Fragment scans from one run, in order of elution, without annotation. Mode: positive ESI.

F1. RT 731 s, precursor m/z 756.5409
<mz_array>756.5478 754.6212 713.9460 627.7667 612.9210 589.5444 522.8568 457.9212 356.9961 339.2882 330.8982 304.9561 288.9992 282.8978 239.9221 239.1151 185.0717 184.0730 146.9815 135.1139 135.0052 104.1121</mz_array>
<intensity_array>428 135 118 116 113 154 120 139 130 135 113 111 116 123 142 118 146 999 132 116 120 165</intensity_array>

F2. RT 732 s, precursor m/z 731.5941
<mz_array>731.6035 708.0345 679.1766 655.2474 638.7296 591.5724 590.5567 589.5537 557.0609 502.4585 419.2929 336.9316 308.2926 288.9248 280.9830 264.8870 264.2589 185.0791 184.0731 134.9983 109.1011 96.0891</mz_array>
<intensity_array>180 56 47 52 49 64 206 314 37 37 38 40 45 38 36 40 37 39 999 48 48 60</intensity_array>

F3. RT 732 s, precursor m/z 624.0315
<mz_array>624.0290 622.0300 602.0174 558.0184 540.0086 477.9875 476.9927 475.9908 457.9859 455.9876 413.9796 411.9896 393.9728 351.9572 349.9644 336.9477 331.9505 309.9531 289.9446 269.9412 267.9405 228.9067</mz_array>
<intensity_array>31 999 38 38 106 68 22 44 25 81 41 30 42 47 35 26 59 28 35 22 28 26</intensity_array>

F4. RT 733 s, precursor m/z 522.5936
<mz_array>522.5945 520.5941 520.5609 520.3611 515.1894 507.2473 502.8016 478.8657 448.4519 446.1747 442.2486 381.3276 313.2766 271.3331 270.9818 270.3118 264.9515 217.9371 151.1290 150.1251 134.9982 111.1100</mz_array>
<intensity_array>999 25 29 26 22 25 30 22 24 28 26 23 29 38 24 54 26 26 36 24 30 30</intensity_array>

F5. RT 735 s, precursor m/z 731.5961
<mz_array>731.6025 660.2957 592.5737 591.5596 590.5599 589.5538 589.4886 565.8931 553.4700 523.5984 494.5530 478.3258 472.9066 372.9946 308.2942 270.9769 184.0732 163.0146 141.1270 125.1266 125.0001 98.9822</mz_array>
<intensity_array>343 45 53 90 75 240 52 46 44 54 54 49 45 44 46 72 999 58 59 64 45 64</intensity_array>

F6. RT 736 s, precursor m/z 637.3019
<mz_array>637.3058 582.2453 581.2419 526.1801 525.1797 469.1149 458.8075 393.0865 368.3204 338.0279 337.0233 332.9904 324.9589 311.3003 239.0453 228.0532 187.0153 181.0381 161.1297 148.1232 142.0720 117.0704</mz_array>
<intensity_array>999 275 361 170 228 177 69 567 78 115 500 84 76 102 69 74 75 96 81 78 72 69</intensity_array>

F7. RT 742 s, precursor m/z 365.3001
<mz_array>365.3008 363.2844 363.2379 363.1744 345.2418 343.2700 337.1397 335.2422 309.2284 296.9189 287.6980 275.2741 264.2653 257.2530 252.8699 226.9502 184.0712 164.9209 162.1139 161.1322 107.0837 91.0514</mz_array>
<intensity_array>999 44 67 78 73 64 48 56 51 51 53 63 61 47 40 104 42 60 54 62 71 68</intensity_array>

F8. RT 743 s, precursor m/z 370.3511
<mz_array>370.3559 368.4196 301.2116 287.2728 259.2391 248.2503 215.1817 201.1590 189.1697 175.1463 159.1184 150.1325 149.1319 147.1335 147.1157 145.1032 135.1130 133.1006 123.1168 110.1054 109.1094 105.0730</mz_array>
<intensity_array>916 236 798 319 388 253 314 314 310 493 270 257 236 275 999 253 572 270 484 236 249 292</intensity_array>

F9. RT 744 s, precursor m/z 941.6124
<mz_array>941.6125 939.6727 894.3015 862.7085 721.1592 686.3550 685.4003 682.1414 659.3545 599.4755 587.0756 580.1187 524.3187 510.9074 497.3013 462.1515 378.9067 336.9316 314.2781 301.2073 239.2409 182.9928</mz_array>
<intensity_array>999 48 44 45 47 48 68 43 223 42 45 51 54 44 59 52 45 42 42 47 49 49</intensity_array>

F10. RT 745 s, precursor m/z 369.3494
<mz_array>369.3494 367.3025 367.2672 301.2085 289.2837 287.2697 259.2400 243.2200 233.2308 189.1634 188.1494 177.1638 176.1472 173.1344 161.1284 160.1234 149.1338 147.1162 135.1156 133.1041 109.0984 107.0858</mz_array>
<intensity_array>999 148 157 229 143 150 143 307 175 234 164 143 150 143 588 150 238 570 229 152 141 225</intensity_array>

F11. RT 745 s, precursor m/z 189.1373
<mz_array>189.1368 174.1160 150.1307 149.1206 148.9328 148.1227 144.0336 135.1060 134.0968 118.9774 85.9795</mz_array>
<intensity_array>999 78 182 243 80 111 84 53 606 47 83</intensity_array>

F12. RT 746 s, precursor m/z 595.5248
<mz_array>595.5304 593.3082 578.5211 577.5191 558.4148 478.8403 424.8989 340.2880 339.2871 314.2797 313.2728 304.9182 294.9369 269.0363 247.2369 229.1125 226.9457 172.8871 150.1277 109.1021 97.1103 95.0832</mz_array>
<intensity_array>323 110 179 276 108 104 106 181 428 164 999 112 108 110 138 142 106 114 106 132 132 110</intensity_array>

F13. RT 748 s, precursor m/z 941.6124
<mz_array>941.6164 939.7401 855.8714 780.5579 779.5565 759.6816 687.4174 686.3801 685.3713 659.3569 647.4257 498.3095 497.8875 481.1860 387.2308 340.2863 294.9436 288.9283 239.2383 216.9249 181.0489 107.9650</mz_array>
<intensity_array>999 31 32 55 139 32 31 97 155 106 44 34 32 37 33 34 36 32 39 30 38 30</intensity_array>

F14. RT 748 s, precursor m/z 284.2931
<mz_array>284.2942 282.1252 269.3105 263.8871 252.1193 217.0950 216.9249 207.2161 200.2034 199.1459 198.9747 194.0783 172.1681 143.0797 130.1292 128.9830</mz_array>
<intensity_array>999 86 80 83 79 50 55 65 62 72 39 76 58 58 80 71</intensity_array>

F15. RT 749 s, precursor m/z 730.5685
<mz_array>730.5750 726.5493 709.0253 704.4752 683.5042 631.7575 592.5663 591.5714 590.5625 589.5576 553.4594 510.9166 494.3191 363.3074 309.2979 308.2906 184.0724 140.9617 135.0007 111.1143 99.1190 86.0939</mz_array>
<intensity_array>320 78 56 58 63 58 64 211 88 462 55 64 54 62 58 109 999 55 63 57 54 54</intensity_array>

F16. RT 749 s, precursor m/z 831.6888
<mz_array>831.6973 829.6989 827.5624 748.4999 690.6406 649.7977 553.4594 551.8691 512.8292 478.3743 406.7549 387.1721 312.9143 247.2338 226.9470 221.9396 186.0803 185.0772 184.0722 166.0578 146.9805 93.0717</mz_array>
<intensity_array>117 78 65 59 60 51 79 50 53 68 50 73 57 59 50 90 52 109 999 68 81 51</intensity_array>

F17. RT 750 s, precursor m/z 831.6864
<mz_array>831.6883 830.1055 829.7156 782.7941 776.5922 652.6078 650.5854 625.8530 624.8377 582.8779 577.4944 429.2292 370.2860 294.9387 286.9827 263.0340 218.9785 216.9188 185.0718 184.0733 140.9545 124.9976</mz_array>
<intensity_array>267 85 77 82 74 80 70 96 94 82 72 70 70 109 88 70 77 74 85 999 88 109</intensity_array>

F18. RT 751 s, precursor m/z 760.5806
<mz_array>760.5795 757.5546 756.5527 696.7466 619.5009 617.1704 578.5281 577.4940 573.4698 444.2390 442.2195 426.8411 389.7803 374.1680 355.1295 349.2657 326.2732 263.1567 226.9521 185.0798 184.0729 149.1294</mz_array>
<intensity_array>412 199 55 60 67 56 63 57 61 59 64 60 57 61 60 55 62 56 92 134 999 59</intensity_array>

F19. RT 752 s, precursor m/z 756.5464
<mz_array>756.5468 753.5738 750.8860 711.5388 686.6290 685.9252 681.7928 577.5078 574.4807 551.4962 540.8386 452.7273 441.2574 396.9286 358.3133 356.9132 340.3044 339.2947 278.9017 184.0722 150.1250 133.9942</mz_array>
<intensity_array>169 335 134 200 164 137 230 130 134 147 151 132 130 159 132 151 156 132 130 999 176 130</intensity_array>

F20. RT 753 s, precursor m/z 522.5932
<mz_array>522.5975 520.5798 520.4061 505.1078 457.2575 400.8682 397.2820 394.8422 389.1681 385.2831 384.7559 336.1761 287.2495 272.9876 271.3243 270.3142 268.2945 203.0152 151.0338 135.0007 127.1452 124.9377</mz_array>
<intensity_array>999 18 15 15 15 17 15 18 15 20 24 19 16 21 22 64 20 16 17 28 14 18</intensity_array>

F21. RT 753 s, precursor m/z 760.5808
<mz_array>760.5849 758.4908 757.5737 756.5420 626.8351 560.8395 466.3456 441.2328 362.9245 339.2926 327.8789 327.2701 314.2783 301.2939 265.2598 200.9447 186.0777 185.0730 184.0732 137.1319 125.0017 109.1012</mz_array>
<intensity_array>456 56 71 65 65 57 61 79 57 56 66 74 59 56 68 57 75 77 999 58 76 56</intensity_array>

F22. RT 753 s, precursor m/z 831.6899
<mz_array>831.6912 810.6006 795.9745 776.5767 653.6237 652.5912 651.5845 650.5872 616.8745 556.8781 432.8742 374.2994 362.9207 270.9691 264.2688 262.9149 237.1314 226.9527 185.0761 184.0723 184.0309 107.0838</mz_array>
<intensity_array>493 91 102 84 104 102 94 127 82 97 91 102 81 86 79 84 84 115 153 999 109 94</intensity_array>

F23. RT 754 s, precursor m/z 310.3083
<mz_array>310.3101 293.2830 292.2873 276.2721 275.2717 269.2585 254.2437 226.2161 218.8670 212.2019 198.1822 195.2113 193.1895 191.1754 183.1692 170.1499 167.1420 151.1462 125.0957 114.0900 111.1165 109.1137</mz_array>
<intensity_array>999 363 73 47 178 48 69 124 50 48 67 73 58 71 45 64 82 84 47 48 89 52</intensity_array>

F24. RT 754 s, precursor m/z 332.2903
<mz_array>332.2917 330.1895 329.7412 316.8452 240.2647 181.9875 150.1254 107.9671</mz_array>
<intensity_array>999 69 69 67 133 159 112 146</intensity_array>

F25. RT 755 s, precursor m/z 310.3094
<mz_array>310.3101 295.2921 294.2897 293.2831 276.2769 275.2732 268.2997 226.2137 212.2019 195.1713 184.1739 170.1519 156.1347 153.1289 149.1334 142.1234 135.1165 125.0959 114.0913 111.1161 107.0833 100.0728</mz_array>
<intensity_array>999 26 96 218 53 102 30 35 45 38 29 48 35 61 33 27 32 25 36 73 23 30</intensity_array>

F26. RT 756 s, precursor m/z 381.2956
<mz_array>381.2969 379.2751 379.1544 378.6702 371.2210 367.2419 363.3033 340.2786 340.0987 339.2111 320.1655 314.8462 270.9949 227.1763 132.9847 107.0877 105.0655</mz_array>
<intensity_array>999 50 24 21 28 33 38 41 34 41 44 43 34 50 26 46 53</intensity_array>

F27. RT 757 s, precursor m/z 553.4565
<mz_array>553.4587 551.6276 550.7043 550.6264 550.5269 524.1724 517.2151 470.4281 466.9554 411.3794 381.3043 322.9920 299.3595 298.3447 278.8916 226.8734 218.9725 215.0848 195.0969 184.8875 184.0738 113.1331</mz_array>
<intensity_array>349 531 119 999 108 163 122 103 110 101 131 113 126 227 108 131 117 149 131 133 140 108</intensity_array>

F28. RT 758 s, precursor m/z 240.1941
<mz_array>240.1947 219.2054 219.0611 213.1426 201.9756 182.8824 181.1560 171.0912 163.1469 152.1118 139.9851 135.1162 132.9917 125.0956 122.1041 121.0639 112.1088 97.0984</mz_array>
<intensity_array>999 53 85 112 75 116 293 85 100 122 145 153 96 106 120 90 147 102</intensity_array>

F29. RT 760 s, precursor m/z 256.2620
<mz_array>256.2628 238.2527 231.0171 227.1194 214.2131 200.2004 185.1068 140.0769 138.1310 119.0902</mz_array>
<intensity_array>999 28 19 36 44 33 26 32 55 32</intensity_array>

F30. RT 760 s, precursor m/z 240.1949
<mz_array>240.1950 238.0453 181.1559 173.0780 160.9503 156.1415 152.1019 142.8892 138.0915 131.0024 126.9701 125.0942 111.0807</mz_array>
<intensity_array>999 112 131 100 102 129 229 105 129 75 68 146 153</intensity_array>

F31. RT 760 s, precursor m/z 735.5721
<mz_array>735.5706 732.6013 731.6041 597.5184 592.5652 591.5676 591.1088 590.5549 554.4802 549.5051 533.9323 495.1643 474.9327 294.9400 289.2631 270.9770 255.1029 200.9513 186.0786 185.0771 184.0727 145.9963</mz_array>
<intensity_array>142 111 61 61 67 140 53 89 57 48 65 51 57 51 52 54 48 57 51 109 999 52</intensity_array>

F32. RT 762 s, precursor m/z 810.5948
<mz_array>810.5952 808.5697 806.5623 674.8834 562.9571 540.8895 495.5584 401.9522 389.8864 380.9664 369.1954 354.9345 320.0018 275.9283 226.9496 185.0818 184.0724 173.0780 167.9841 165.1613 152.1093 146.9806</mz_array>
<intensity_array>94 41 95 45 44 39 43 50 49 46 39 54 47 45 46 109 999 39 43 43 42 84</intensity_array>

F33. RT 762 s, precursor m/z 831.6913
<mz_array>831.6887 829.0500 827.6802 787.6174 760.5032 694.9767 652.6031 650.5797 637.8437 630.2765 532.8744 523.6027 461.8984 428.8537 206.9039 205.1613 185.0701 184.0722 158.9667 146.9789 135.0050 125.0909</mz_array>
<intensity_array>303 80 74 71 73 103 197 127 71 81 80 98 81 90 91 74 123 999 76 73 74 78</intensity_array>

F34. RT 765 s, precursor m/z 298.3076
<mz_array>298.3075 265.3078 259.1299 258.9921 258.2609 257.2670 256.2623 253.9183 252.8728 198.2226 116.1032</mz_array>
<intensity_array>324 36 69 42 76 309 999 70 76 82 88</intensity_array>

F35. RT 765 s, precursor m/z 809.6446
<mz_array>809.6549 807.5703 685.5544 671.7995 662.3928 619.4263 357.2099 352.8712 330.9955 314.2141 289.0123 247.0143 243.9398 219.1697 208.0046 199.0416 185.0768 184.0721 166.0575 146.9816 134.9994 120.9652</mz_array>
<intensity_array>74 65 61 60 53 55 55 58 60 64 67 69 57 53 59 68 53 999 63 77 67 53</intensity_array>

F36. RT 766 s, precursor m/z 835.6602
<mz_array>835.6605 833.6356 832.5695 777.5908 776.5940 775.5574 654.6190 653.6047 652.5963 651.5835 650.5789 552.9064 475.8480 449.2825 441.2739 441.2363 381.2965 274.1195 226.9586 218.9225 185.0776 184.0722</mz_array>
<intensity_array>285 232 136 155 234 115 190 256 160 117 138 126 113 141 113 128 117 113 138 124 173 999</intensity_array>

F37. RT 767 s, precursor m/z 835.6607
<mz_array>835.6603 832.6838 831.6931 791.0008 776.5805 774.4996 655.6236 654.6066 653.5989 652.5840 501.2900 448.9410 342.9565 270.9720 244.9513 217.1123 198.9829 185.0743 184.0729 173.0805 146.9814 121.1033</mz_array>
<intensity_array>333 119 325 136 175 179 185 140 173 349 123 113 123 148 130 132 117 115 999 115 160 111</intensity_array>

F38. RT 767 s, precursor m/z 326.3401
<mz_array>326.3423 324.1377 317.1422 310.3088 310.1494 309.1408 287.3199 287.2053 285.2759 284.2650 261.8958 239.2627 217.8843 202.8731 187.0642 175.9489 102.0892</mz_array>
<intensity_array>999 68 111 100 85 57 74 98 65 50 94 57 94 63 92 68 65</intensity_array>

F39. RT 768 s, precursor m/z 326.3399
<mz_array>326.3432 324.2455 303.1309 297.1111 286.3091 284.1914 270.2552 207.0588 192.8685 177.0887 146.0108</mz_array>
<intensity_array>999 78 110 68 118 43 107 72 67 90 90</intensity_array>

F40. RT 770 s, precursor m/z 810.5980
<mz_array>810.5958 808.5753 807.5848 782.5639 749.5183 725.5646 642.9113 627.6029 555.0477 494.5624 490.8472 316.0129 264.2681 226.9468 218.9757 200.9531 185.0743 184.0735 158.9669 146.9815 135.1117 98.9824</mz_array>
<intensity_array>43 69 56 39 74 38 43 35 37 73 41 36 38 41 34 66 40 999 45 98 34 41</intensity_array>

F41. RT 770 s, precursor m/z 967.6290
<mz_array>967.6294 902.2466 845.2725 811.7451 776.6039 688.4037 686.3703 685.3693 587.8040 530.8603 522.8478 494.5648 430.9258 428.1993 398.8661 395.9025 365.1114 286.9492 274.0473 268.9350 267.2600 239.1151</mz_array>
<intensity_array>999 111 101 142 107 101 180 164 107 101 101 162 109 98 100 111 101 107 111 125 98 100</intensity_array>

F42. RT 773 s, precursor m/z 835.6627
<mz_array>835.6650 833.6935 833.6504 833.5749 831.6802 802.4382 776.5756 666.4822 653.6101 652.6125 651.5880 614.6317 556.2764 522.5933 477.3471 465.9369 454.7919 366.9122 309.9813 226.9476 184.0742 146.9812</mz_array>
<intensity_array>356 142 130 121 146 95 140 122 99 137 103 175 100 122 94 110 103 107 94 226 999 100</intensity_array>

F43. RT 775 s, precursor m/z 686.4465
<mz_array>686.4506 684.4452 684.3463 684.2578 683.4302 632.5521 613.4033 595.2089 578.9202 546.4484 523.4827 513.9567 445.9605 339.2146 298.9247 297.2822 294.9398 209.0911 200.9500 150.1222 137.1293 135.0004</mz_array>
<intensity_array>999 93 102 104 97 88 82 101 99 99 93 112 110 121 88 91 80 91 104 125 84 108</intensity_array>

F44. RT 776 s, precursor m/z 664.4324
<mz_array>664.4282 662.7265 662.4037 661.9316 661.6561 661.5919 646.5947 644.8197 597.4011 525.4766 524.4792 523.4751 404.9103 368.8628 362.3290 353.9154 311.2969 264.2620 226.9542 174.9366 136.0524 135.0075</mz_array>
<intensity_array>999 84 84 115 97 133 99 80 91 84 150 104 90 106 111 82 166 79 128 124 102 142</intensity_array>

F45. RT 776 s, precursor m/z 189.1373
<mz_array>189.1386 175.1473 175.1183 174.1105 173.1067 165.9730 154.9624 150.1201 149.1213 148.1177 145.9505 145.0935 135.0987 134.0968 107.0816</mz_array>
<intensity_array>999 133 109 109 127 61 107 120 268 120 90 105 205 240 81</intensity_array>

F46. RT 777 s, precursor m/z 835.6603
<mz_array>835.6685 833.6447 832.6822 832.5785 831.7240 776.5731 768.7422 726.5561 725.5335 654.6291 652.5914 649.5333 591.5975 409.2268 185.0944 185.0754 184.0726 174.9551 136.0037 135.0029 132.9870 125.0042</mz_array>
<intensity_array>403 194 228 107 122 151 106 109 121 189 224 104 115 102 128 287 999 106 126 111 140 111</intensity_array>

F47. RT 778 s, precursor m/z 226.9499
<mz_array>225.1951 186.9800 184.2201 182.0787 179.9686 166.1733 158.9613 142.1172 141.9986 140.9925 118.9666 111.1144 90.9736</mz_array>
<intensity_array>825 434 782 651 753 825 724 840 565 391 709 362 999</intensity_array>

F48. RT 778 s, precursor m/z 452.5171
<mz_array>452.5151 450.2919 446.8524 437.3409 435.1835 413.8257 408.2978 383.2855 382.9625 382.2887 354.9011 353.2459 301.2144 283.3165 256.3012 242.2925 228.2741 200.9588 198.9943 158.9605 152.1438 134.9960</mz_array>
<intensity_array>999 73 71 80 80 60 49 58 80 68 52 74 64 91 68 79 79 68 85 97 101 86</intensity_array>

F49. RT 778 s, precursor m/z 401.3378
<mz_array>399.3116 394.0318 389.7571 389.2465 383.3712 381.7480 377.9932 371.7624 359.2485 294.1547 197.9681 184.0756 183.1107 180.0939 177.1603 177.1179 169.0950 154.0152 147.0829 142.0318 128.9694 126.0032</mz_array>
<intensity_array>379 457 346 438 353 346 464 353 477 340 359 999 392 346 451 411 392 385 346 385 477 340</intensity_array>

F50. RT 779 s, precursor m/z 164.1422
<mz_array>164.1429 162.1241 150.1221 149.1186 148.1105 148.0815 146.0974 136.1075 135.1034 134.1164 134.0962 122.0931 122.0448 121.0859 120.0807 106.0851 92.0588</mz_array>
<intensity_array>999 45 96 159 37 42 44 99 639 58 244 38 41 63 104 50 50</intensity_array>

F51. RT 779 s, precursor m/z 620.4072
<mz_array>620.4069 618.6154 618.0759 558.0118 557.4274 541.0040 540.0049 477.9830 475.9929 416.9641 415.8808 415.0168 413.9836 393.9748 366.9963 354.9371 349.0019 314.2887 289.9441 226.9456 216.9278 177.1125</mz_array>
<intensity_array>999 37 37 91 39 52 159 104 60 36 36 41 45 43 36 34 36 41 41 34 36 46</intensity_array>

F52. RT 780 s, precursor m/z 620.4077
<mz_array>620.4095 602.0320 579.0305 558.0099 541.0096 540.0050 515.3293 498.9087 477.9848 475.9836 415.9672 414.9635 413.9706 340.2968 339.2854 330.9522 280.0260 263.9094 245.2316 243.9492 226.9783 217.9371</mz_array>
<intensity_array>999 69 77 112 78 341 69 67 110 68 118 82 79 82 103 67 73 98 97 73 77 82</intensity_array>

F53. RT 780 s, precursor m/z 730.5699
<mz_array>730.5723 727.5519 726.5550 667.4750 666.4883 591.5701 590.5548 589.5541 543.4907 542.4935 520.2792 438.7899 430.9197 279.1143 252.8919 226.9513 185.0709 184.0742 180.0351 146.9783 135.1161 97.1003</mz_array>
<intensity_array>628 376 318 195 192 396 364 999 280 211 144 158 134 137 155 153 134 635 167 162 151 139</intensity_array>

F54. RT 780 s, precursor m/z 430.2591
<mz_array>430.2585 428.2235 427.3879 427.3591 427.2995 410.3466 396.2741 394.2883 392.3461 389.2419 364.3850 359.3072 358.3034 357.8084 320.2259 303.2137 267.2109 243.9430 227.9628 226.9538 192.9899 158.9617</mz_array>
<intensity_array>423 113 111 77 85 94 81 109 107 79 98 228 999 96 105 105 113 94 111 186 70 120</intensity_array>

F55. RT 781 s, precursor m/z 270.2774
<mz_array>270.2780 257.1220 252.2612 189.9908 189.1660 185.1555 185.1311 157.0979 147.1503 146.0996 145.0982 144.8226 143.0843 135.0005 126.1304 120.0935 109.1031</mz_array>
<intensity_array>999 93 68 60 65 40 79 106 47 65 73 58 90 95 109 90 101</intensity_array>

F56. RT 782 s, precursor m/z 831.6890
<mz_array>831.6913 829.7079 828.3458 827.6980 812.7198 789.0595 772.5375 690.6450 652.6042 651.5128 650.5842 648.5596 625.3401 522.6061 511.9106 379.9182 341.3072 286.9759 264.2651 185.0734 184.0730 154.9723</mz_array>
<intensity_array>282 166 107 158 116 107 107 103 195 107 109 107 105 107 103 112 111 112 114 183 999 112</intensity_array>

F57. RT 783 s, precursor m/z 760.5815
<mz_array>760.5909 758.5781 757.7023 756.5667 745.5676 715.6647 689.3751 505.3399 472.9051 442.3493 369.3065 329.2411 321.2491 235.0945 200.9558 185.0744 184.0742 170.2047 158.9626 150.1281 146.9815 129.9861</mz_array>
<intensity_array>366 88 96 75 91 86 81 73 81 81 73 88 79 81 72 189 999 75 81 127 78 85</intensity_array>

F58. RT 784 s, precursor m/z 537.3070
<mz_array>537.3092 535.4749 535.3850 535.3541 492.9923 492.5458 480.1517 451.2973 330.2433 311.2919 285.2996 284.3369 284.2912 283.2728 282.2810 274.2713 226.9444 219.2025 200.9524 184.8822 173.1644 130.1246</mz_array>
<intensity_array>999 37 39 39 48 39 38 37 44 45 42 46 60 44 102 75 38 36 52 48 41 44</intensity_array>

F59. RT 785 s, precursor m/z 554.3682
<mz_array>554.3710 552.6400 552.5558 552.3320 551.6320 551.5084 550.6221 550.0745 538.4209 523.7583 506.5665 488.3985 440.3592 355.2384 307.2194 284.1981 276.1499 260.9502 177.1098 158.9604 133.0812 126.0590</mz_array>
<intensity_array>999 216 45 57 440 73 45 42 41 56 70 39 49 39 44 39 65 46 40 66 49 68</intensity_array>

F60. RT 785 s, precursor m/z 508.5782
<mz_array>508.5808 506.9832 506.3694 505.4563 505.4250 505.3392 469.3112 465.3503 465.1684 443.0487 421.3166 404.9145 374.3029 370.6808 359.0823 349.2732 338.1052 270.3127 246.8583 218.1606 152.1290 135.0052</mz_array>
<intensity_array>999 40 39 45 49 40 47 102 37 49 36 61 52 52 42 58 41 55 50 40 57 90</intensity_array>

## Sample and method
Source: Actinomyces naeslundii
Acquired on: maXis
Sample: medium: SHI medium; material: bacterial culture extract; time: 24 h
Dataset: Actinomyces naeslundi oral isolate
Accession: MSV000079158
